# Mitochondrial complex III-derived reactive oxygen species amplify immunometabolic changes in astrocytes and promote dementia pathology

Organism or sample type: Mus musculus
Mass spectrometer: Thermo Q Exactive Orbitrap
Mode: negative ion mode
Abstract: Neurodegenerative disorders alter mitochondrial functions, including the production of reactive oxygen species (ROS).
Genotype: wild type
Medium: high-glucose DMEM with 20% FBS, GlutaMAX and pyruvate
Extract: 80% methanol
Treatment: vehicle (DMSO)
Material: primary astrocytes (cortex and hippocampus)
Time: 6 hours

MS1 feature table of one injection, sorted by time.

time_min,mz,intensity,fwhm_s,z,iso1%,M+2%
12.04,127.040,7.0e4,100,-,-,-
12.04,326.960,6.4e4,9,-,-,-
12.04,177.078,5.6e4,49,-,-,-
12.04,351.069,4.8e4,11,-,-,-
12.04,203.056,4.3e4,18,-,-,-
12.04,100.985,3.2e4,12,-,-,-
12.04,115.023,3.0e4,18,-,-,-
12.06,253.050,2.7e5,13,-,-,-
12.06,156.030,2.2e5,16,-,-,-
12.06,248.983,2.0e5,12,-,-,-
12.06,351.047,1.3e5,10,-,-,-
12.06,373.029,1.2e5,10,-,-,-
12.06,310.071,1.2e5,9,-,-,-
12.06,175.038,1.1e5,11,-,-,-
12.06,261.038,9.0e4,9,-,-,-
12.06,236.992,8.5e4,46,-,-,-
12.06,273.966,6.9e4,10,-,-,-
12.06,212.962,6.7e4,11,-,-,-
12.06,154.928,6.6e4,11,-,-,-
12.06,276.039,5.9e4,24,-,-,-
12.06,210.017,5.2e4,5,-,-,-
12.06,87.045,5.1e4,23,-,-,-
12.06,490.111,4.8e4,9,-,-,-
12.06,182.013,3.8e4,7,-,-,-
12.06,403.059,3.7e4,12,-,-,-
12.06,115.051,3.5e4,12,-,-,-
12.08,466.167,2.3e5,11,1,24,-
12.08,338.109,1.5e5,11,-,-,-
12.08,158.952,9.8e4,10,-,-,-
12.08,679.164,8.9e4,9,-,-,-
12.08,338.066,6.6e4,16,-,-,-
12.08,219.978,6.6e4,12,-,-,-
12.08,517.112,6.6e4,10,-,-,-
12.08,189.052,6.3e4,12,-,-,-
12.08,313.044,5.7e4,9,-,-,-
12.08,270.931,5.7e4,13,-,-,-
12.08,348.087,4.0e4,5,-,-,-
12.08,102.028,3.0e4,16,-,-,-
12.11,443.046,2.3e5,10,-,-,-
12.11,292.019,2.3e5,12,1,15,-
12.11,288.006,1.5e5,10,-,-,-
12.11,565.112,8.6e4,10,-,-,-
12.11,211.025,8.2e4,11,-,-,-
12.11,80.975,7.5e4,12,-,-,-
12.11,232.082,7.2e4,10,-,-,-
12.11,374.021,6.4e4,13,-,-,-
12.11,654.083,6.4e4,7,-,-,-
12.11,289.995,6.3e4,7,-,-,-
12.11,562.083,6.1e4,6,-,-,-
12.11,267.987,6.0e4,10,-,-,-
12.11,659.040,5.7e4,10,-,-,-
12.11,568.054,4.5e4,9,-,-,-
12.11,443.033,3.9e4,9,-,-,-
12.11,267.974,3.6e4,9,-,-,-
12.13,323.028,2.6e5,11,-,-,-
12.13,120.981,2.0e5,11,-,-,-
12.13,632.099,1.3e5,7,-,-,-
12.13,637.057,1.2e5,10,-,-,-
12.13,246.062,1.1e5,16,-,-,-
12.13,309.954,5.0e4,7,-,-,-
12.13,274.008,4.7e4,11,-,-,-
12.13,180.900,3.3e4,13,-,-,-
12.13,393.094,3.2e4,10,-,-,-
12.13,125.900,3.1e4,11,-,-,-
12.15,232.010,4.5e5,12,-,-,-
12.15,508.012,2.7e5,15,1,28,14
12.15,261.072,1.3e5,10,-,-,-
12.15,269.941,8.0e4,13,-,-,-
12.15,283.060,7.1e4,9,-,-,-
12.15,448.003,6.0e4,15,-,-,-
12.15,314.013,5.7e4,12,-,-,-
12.15,503.999,5.3e4,9,-,-,-
12.15,824.175,4.5e4,6,-,-,-
12.15,144.012,4.0e4,10,-,-,-
12.15,161.035,3.3e4,20,-,-,-
12.15,131.091,3.3e4,5,-,-,-
12.15,121.040,3.2e4,11,-,-,-
12.17,162.048,1.1e5,11,-,-,-
12.17,158.910,7.9e4,11,-,-,-
12.17,112.922,4.5e4,6,-,-,-
12.17,155.035,3.3e4,16,-,-,-
12.17,370.054,3.1e4,6,-,-,-
12.19,344.038,1.7e5,9,-,-,-
12.19,839.091,1.1e5,12,-,-,-
12.19,322.114,1.1e5,10,-,-,-
12.19,817.110,1.0e5,9,-,-,-
12.19,331.043,7.7e4,6,-,-,-
12.19,243.027,7.5e4,11,-,-,-
12.19,322.044,5.2e4,15,-,-,-
12.19,861.071,4.3e4,5,-,-,-
12.21,335.157,4.3e5,12,1,14,-
12.21,324.945,3.5e5,7,-,-,-
12.21,638.126,1.9e5,7,1,25,-
12.21,228.957,1.6e5,9,-,-,-
12.21,380.026,1.0e5,9,-,-,-
12.21,476.073,9.1e4,6,-,-,-
12.21,342.955,8.6e4,6,-,-,-
12.21,688.064,8.6e4,6,-,-,-
12.21,710.046,7.0e4,5,-,-,-
12.21,201.051,6.0e4,9,-,-,-
12.21,379.135,5.2e4,6,-,-,-
12.21,332.038,5.0e4,6,-,-,-
12.21,293.135,4.9e4,44,-,-,-
12.21,294.083,4.8e4,6,-,-,-
12.21,261.027,4.1e4,15,-,-,-
12.21,167.979,4.1e4,6,-,-,-
12.21,302.028,3.3e4,5,-,-,-
12.23,628.055,4.4e5,7,-,-,-
12.23,417.037,2.7e5,5,-,-,-
12.23,257.033,9.9e4,10,-,-,-
12.23,460.086,8.6e4,7,-,-,-
12.23,112.051,6.0e4,13,-,-,-
12.23,183.041,5.9e4,12,-,-,-
12.23,207.051,5.9e4,51,-,-,-
12.23,187.109,5.2e4,10,-,-,-
12.23,402.922,5.0e4,5,-,-,-
12.23,261.109,3.5e4,6,-,-,-
12.23,128.018,3.1e4,9,-,-,-
12.25,265.974,2.1e5,5,-,-,-
12.25,726.032,1.5e5,5,-,-,-
12.25,151.521,1.0e5,7,-,-,-
12.25,341.004,9.9e4,7,-,-,-
12.25,219.062,5.4e4,6,-,-,-
12.25,409.146,5.3e4,6,-,-,-
12.25,139.051,4.8e4,40,-,-,-
12.25,135.020,3.2e4,15,-,-,-
12.27,146.028,7.6e4,7,-,-,-
12.27,155.071,3.0e4,21,-,-,-
12.29,178.884,4.3e5,6,-,-,-
12.29,193.953,3.6e5,5,-,-,-
12.29,326.988,3.4e5,7,-,-,-
12.29,388.064,2.7e5,6,-,-,-
12.29,503.958,1.2e5,6,-,-,-
12.31,157.087,1.4e5,83,-,-,-
12.31,405.127,1.3e5,11,-,-,-
12.31,116.983,1.2e5,6,-,-,-
12.31,398.025,9.3e4,5,-,-,-
12.31,347.039,7.7e4,11,-,-,-
12.33,122.025,4.4e5,101,-,-,-
12.33,308.005,4.2e5,8,-,-,-
12.33,405.982,3.6e5,8,-,-,-
12.33,523.998,3.5e5,7,-,-,-
12.33,73.029,3.2e5,14,-,-,-
12.33,178.960,2.6e5,7,-,-,-
12.33,111.020,2.5e5,102,-,-,-
12.33,241.059,2.1e5,10,-,-,-
12.33,245.006,1.3e5,5,-,-,-
12.35,96.963,4.5e5,14,-,-,-
12.35,154.975,3.5e5,6,-,-,-
12.35,280.035,3.4e5,5,-,-,-
12.35,99.009,2.5e5,25,-,-,-
12.35,214.996,2.3e5,8,-,-,-
12.35,184.985,2.2e5,7,-,-,-
12.35,77.884,7.8e4,19,-,-,-
12.35,138.980,7.2e4,5,-,-,-
12.37,415.845,3.7e5,31,-,-,-
12.37,138.019,3.2e5,109,-,-,-
12.37,277.032,2.2e5,14,-,-,-
12.37,611.144,1.8e5,6,-,-,-
12.37,173.009,8.5e4,11,-,-,-
12.37,339.036,8.3e4,6,-,-,-
12.37,166.014,7.9e4,16,-,-,-
12.37,537.742,7.5e4,16,-,-,-
12.37,73.215,7.1e4,19,-,-,-
12.37,378.011,6.5e4,6,-,-,-
12.39,73.232,3.3e5,16,-,-,-
12.39,840.305,1.7e5,8,-,-,-
12.39,278.934,9.7e4,17,-,-,-
12.39,374.913,7.1e4,12,-,-,-
12.39,77.884,6.1e4,13,-,-,-
12.39,330.879,5.4e4,10,-,-,-
12.41,782.806,4.1e5,16,-,-,-
12.41,140.976,3.3e5,16,-,-,-
12.41,140.035,2.1e5,7,-,-,-
12.41,404.053,1.7e5,13,-,-,-
12.43,292.901,3.4e5,17,-,-,-
12.43,215.010,3.3e5,360,-,-,-
12.43,194.924,3.1e5,13,-,-,-
12.43,176.920,3.1e5,16,-,-,-
12.43,176.875,2.8e5,18,-,-,-
12.43,78.954,2.1e5,8,-,-,-
12.43,155.046,1.7e5,19,-,-,-
12.43,292.792,1.3e5,14,-,-,-
12.43,490.880,9.9e4,12,-,-,-
12.45,78.956,3.9e5,10,-,-,-
12.45,445.052,2.6e5,18,-,-,-
12.45,634.743,2.2e5,19,-,-,-
12.45,652.754,1.7e5,10,-,-,-
12.45,413.870,1.7e5,22,-,-,-
12.47,176.872,3.3e5,14,-,-,-
12.47,175.946,2.4e5,25,-,-,-
12.47,316.868,1.8e5,28,-,-,-
12.47,192.014,1.3e5,6,-,-,-
12.47,258.926,8.3e4,20,-,-,-
12.49,96.945,4.2e5,4,-,-,-
12.49,96.976,4.1e5,22,-,-,-
12.49,513.822,3.4e5,34,-,-,-
12.49,732.721,3.4e5,22,-,-,-
12.49,397.889,3.0e5,25,-,-,-
12.49,236.902,2.6e5,28,-,-,-
